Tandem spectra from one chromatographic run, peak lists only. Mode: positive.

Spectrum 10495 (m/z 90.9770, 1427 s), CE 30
54.9996 (847)
69.1581 (856)
81.9687 (1000)

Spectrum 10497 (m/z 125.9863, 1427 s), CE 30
60.4500 (31)
84.9602 (1000)
102.9702 (75)
109.2637 (35)

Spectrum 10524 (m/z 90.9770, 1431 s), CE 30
52.5264 (828)
55.9238 (831)
68.8777 (1000)
87.0585 (943)

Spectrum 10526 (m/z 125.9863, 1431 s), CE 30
84.9602 (1000)
102.9707 (53)

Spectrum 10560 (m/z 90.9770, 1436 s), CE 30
59.8076 (1000)
70.0309 (996)
73.8193 (927)

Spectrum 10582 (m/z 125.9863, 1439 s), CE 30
63.3097 (36)
64.3793 (46)
84.9602 (1000)
117.4533 (31)

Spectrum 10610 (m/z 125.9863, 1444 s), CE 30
84.9602 (1000)
102.9705 (60)

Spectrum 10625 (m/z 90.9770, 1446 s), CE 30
50.9828 (914)
50.9922 (850)
51.9839 (959)
53.9628 (842)
56.0456 (1000)
57.0889 (851)
58.0211 (870)
63.0280 (791)
65.9239 (860)
72.1034 (821)
74.9401 (854)
80.0966 (872)
83.9839 (929)

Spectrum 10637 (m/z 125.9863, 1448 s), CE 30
76.9844 (42)
84.9602 (1000)
116.0914 (43)

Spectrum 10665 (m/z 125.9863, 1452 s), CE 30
54.3191 (32)
56.2689 (33)
65.4158 (33)
84.9602 (1000)
90.7397 (42)
103.6150 (36)
113.2113 (34)
113.9371 (38)

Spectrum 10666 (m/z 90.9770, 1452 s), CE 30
53.9840 (869)
54.6044 (875)
76.4564 (1000)

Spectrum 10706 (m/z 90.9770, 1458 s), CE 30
52.9749 (881)
53.3240 (950)
80.3546 (1000)
81.3776 (957)

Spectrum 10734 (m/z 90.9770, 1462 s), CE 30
91.0547 (1000)

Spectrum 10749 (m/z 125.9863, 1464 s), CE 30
84.9602 (1000)
102.9706 (77)

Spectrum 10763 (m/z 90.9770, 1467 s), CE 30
74.1122 (1000)

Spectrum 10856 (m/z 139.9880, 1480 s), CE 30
53.4337 (490)
116.9720 (1000)
132.7129 (543)

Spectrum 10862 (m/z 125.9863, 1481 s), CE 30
84.9602 (1000)
102.9703 (67)
110.8668 (44)

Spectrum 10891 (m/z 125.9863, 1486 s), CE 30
84.9601 (1000)

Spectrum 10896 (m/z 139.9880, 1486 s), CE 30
61.7888 (653)
105.1844 (620)
105.5094 (599)
108.2164 (581)
116.9719 (1000)

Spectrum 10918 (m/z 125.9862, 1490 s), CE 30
62.4304 (43)
84.9602 (1000)
102.9702 (101)
107.4516 (46)

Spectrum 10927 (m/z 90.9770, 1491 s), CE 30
52.4061 (854)
56.8901 (743)
65.9484 (834)
68.0491 (1000)

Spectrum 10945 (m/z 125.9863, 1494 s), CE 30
73.5180 (52)
80.8288 (46)
84.9603 (1000)

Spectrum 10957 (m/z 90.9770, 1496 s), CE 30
91.0545 (1000)

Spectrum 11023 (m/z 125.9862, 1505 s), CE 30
51.2001 (42)
51.6349 (42)
55.1894 (43)
56.3362 (41)
74.6535 (51)
84.9601 (1000)
102.9706 (46)
108.8419 (42)

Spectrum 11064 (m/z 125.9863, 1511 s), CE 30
50.3666 (49)
84.9602 (1000)
102.9701 (80)
104.5309 (53)
113.5538 (54)

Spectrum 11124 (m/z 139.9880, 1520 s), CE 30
56.7636 (254)
73.5077 (240)
116.9720 (1000)

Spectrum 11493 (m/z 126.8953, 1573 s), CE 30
62.3388 (240)
95.3104 (193)
111.0748 (275)
126.8957 (1000)

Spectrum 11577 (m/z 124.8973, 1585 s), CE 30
91.9960 (248)
107.0977 (223)
124.8980 (1000)

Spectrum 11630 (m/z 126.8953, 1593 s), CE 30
52.4835 (197)
54.5257 (166)
54.7856 (188)
61.2090 (175)
90.4244 (162)
91.8892 (194)
108.2468 (159)
111.1818 (209)
126.8953 (1000)

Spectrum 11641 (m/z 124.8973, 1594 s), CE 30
80.0000 (185)
80.0952 (163)
95.9498 (188)
106.0500 (200)
124.8970 (1000)

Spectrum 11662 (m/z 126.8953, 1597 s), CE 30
50.9936 (218)
92.0338 (241)
97.0859 (263)
126.8957 (1000)

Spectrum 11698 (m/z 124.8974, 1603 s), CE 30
59.9187 (242)
89.0552 (245)
99.8602 (272)
115.0508 (223)
124.8975 (1000)

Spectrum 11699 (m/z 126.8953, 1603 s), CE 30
74.5364 (261)
121.1713 (245)
126.8952 (1000)

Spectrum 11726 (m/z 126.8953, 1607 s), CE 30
51.8442 (175)
55.8651 (162)
56.4890 (244)
79.5135 (188)
115.8737 (195)
126.8955 (1000)

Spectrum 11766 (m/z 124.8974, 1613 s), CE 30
56.9583 (212)
71.9932 (221)
124.8975 (1000)

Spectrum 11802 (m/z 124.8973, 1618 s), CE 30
124.8976 (766)
125.0605 (208)
125.0711 (235)
125.1071 (1000)

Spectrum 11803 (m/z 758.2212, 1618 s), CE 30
53.0378 (104)
73.0470 (510)
91.0577 (206)
149.0451 (201)
167.0558 (209)
221.0853 (142)
225.0434 (163)
239.0940 (197)
281.0505 (211)
283.2733 (104)
299.0611 (1000)
341.0179 (110)
355.0706 (206)
359.0293 (295)
415.0360 (223)
429.0891 (329)
503.1085 (330)

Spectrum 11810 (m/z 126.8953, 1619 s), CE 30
53.1266 (204)
60.5592 (200)
77.3569 (178)
81.9572 (220)
114.4776 (192)
126.8957 (1000)

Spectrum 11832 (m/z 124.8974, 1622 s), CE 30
98.0455 (310)
124.8977 (1000)

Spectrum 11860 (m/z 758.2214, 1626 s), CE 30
73.0468 (351)
91.0578 (151)
149.0452 (216)
167.0553 (199)
221.0844 (196)
225.0429 (263)
239.0947 (195)
281.0518 (268)
299.0615 (1000)
312.3715 (93)
326.3046 (109)
349.7015 (92)
355.0696 (283)
359.0285 (310)
415.0370 (218)
429.0883 (321)
503.1095 (223)
575.0334 (105)

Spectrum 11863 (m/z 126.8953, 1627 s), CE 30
66.0756 (148)
109.0652 (165)
126.8953 (1000)

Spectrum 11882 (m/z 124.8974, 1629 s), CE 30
124.8972 (622)
125.0609 (174)
125.0708 (201)
125.1074 (1000)

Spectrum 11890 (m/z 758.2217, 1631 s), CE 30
73.0467 (412)
91.0576 (203)
149.0447 (251)
167.0558 (115)
221.0849 (105)
225.0427 (163)
239.0942 (121)
281.0517 (183)
299.0620 (1000)
303.3103 (128)
303.3448 (128)
355.0707 (178)
359.0289 (214)
388.0506 (82)
415.0344 (187)
429.0894 (294)
503.1065 (231)
588.2753 (101)
640.6016 (124)

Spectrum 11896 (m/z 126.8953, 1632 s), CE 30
51.6815 (181)
54.7456 (205)
60.4203 (169)
72.6877 (178)
72.8522 (210)
73.4419 (195)
76.2318 (213)
88.3437 (232)
89.4308 (245)
91.5727 (180)
126.8952 (1000)

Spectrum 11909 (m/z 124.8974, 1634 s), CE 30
79.9161 (184)
124.8973 (1000)

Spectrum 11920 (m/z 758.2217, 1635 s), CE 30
73.0469 (567)
91.0576 (201)
117.0405 (90)
149.0452 (275)
167.0549 (238)
207.2089 (105)
221.0856 (162)
239.0957 (202)
281.0519 (240)
299.0623 (1000)
344.9792 (157)
355.0703 (223)
359.0299 (333)
415.0369 (157)
429.0878 (256)
503.1078 (196)

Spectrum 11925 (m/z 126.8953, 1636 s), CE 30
59.3029 (199)
69.0074 (188)
74.3281 (188)
85.6850 (210)
126.8952 (1000)

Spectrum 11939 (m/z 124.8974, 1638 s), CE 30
110.9332 (181)
124.8972 (1000)

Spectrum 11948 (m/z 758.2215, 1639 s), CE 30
62.0257 (80)
73.0468 (556)
91.0578 (176)
149.0451 (305)
167.0556 (250)
225.0410 (199)
239.0941 (244)
256.0244 (75)
259.9390 (99)
281.0506 (237)
285.0077 (130)
299.0623 (1000)
303.3297 (165)
336.2364 (91)
355.0688 (185)
359.0269 (244)
415.0346 (284)
429.0891 (293)
503.1047 (205)

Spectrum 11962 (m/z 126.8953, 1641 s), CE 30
52.5171 (170)
58.5402 (182)
80.1545 (162)
126.8952 (1000)

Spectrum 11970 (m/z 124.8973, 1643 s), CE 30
93.8049 (164)
104.8404 (173)
124.8976 (1000)

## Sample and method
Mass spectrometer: Thermo Q Exactive HF hybrid Orbitrap
Run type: pooled QC
Run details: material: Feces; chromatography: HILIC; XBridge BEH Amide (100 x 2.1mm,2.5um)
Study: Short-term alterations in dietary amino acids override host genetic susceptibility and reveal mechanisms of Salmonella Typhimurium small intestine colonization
